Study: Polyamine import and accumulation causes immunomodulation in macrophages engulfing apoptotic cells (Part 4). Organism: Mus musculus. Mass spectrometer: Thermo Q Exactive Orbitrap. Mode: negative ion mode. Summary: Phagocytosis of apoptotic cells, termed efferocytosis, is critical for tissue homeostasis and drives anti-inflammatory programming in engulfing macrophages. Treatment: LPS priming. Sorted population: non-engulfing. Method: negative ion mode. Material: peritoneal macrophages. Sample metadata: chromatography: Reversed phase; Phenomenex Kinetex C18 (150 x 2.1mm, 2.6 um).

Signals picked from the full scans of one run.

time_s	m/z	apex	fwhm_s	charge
120	387.286	1.8e4	2	-
120	401.301	1.5e4	2	-
120	795.923	1.1e4	3	-
120	237.149	1.4e4	2	-
121	286.202	1.5e4	2	-
121	83.026	1.3e4	5	-
121	137.890	1.2e4	8	-
121	297.280	1.1e4	5	-
121	421.148	1.0e4	6	-
121	403.324	6.5e3	8	-
121	420.153	5.7e3	4	-
121	223.028	1.2e5	2	-
121	240.058	7.2e4	2	-
121	241.056	6.4e4	2	-
121	160.910	4.9e4	8	-
121	425.185	2.4e4	14	-
121	465.304	2.0e4	2	-
121	285.065	1.5e4	2	-
121	786.528	1.3e4	7	-
121	812.544	1.2e4	7	-
121	392.308	1.0e4	10	-
122	519.390	3.2e4	43	-
122	307.194	7.4e3	8	-
122	162.953	9.1e3	3	-
123	239.128	5.9e4	2	-
123	313.238	1.4e4	3	-
123	243.196	9.6e3	3	-
123	885.549	9.1e3	8	1
124	227.165	1.2e5	3	1
124	445.199	2.3e4	2	-
124	191.107	1.3e4	3	-
124	431.184	2.1e4	2	-
124	867.516	2.1e4	3	-
125	487.418	1.7e4	2	-
125	473.218	9.2e3	4	-
125	241.180	8.4e3	5	-
125	156.040	4.2e3	6	-
125	211.133	1.8e4	2	-
125	843.517	9.2e3	2	-
126	169.122	1.3e4	4	-
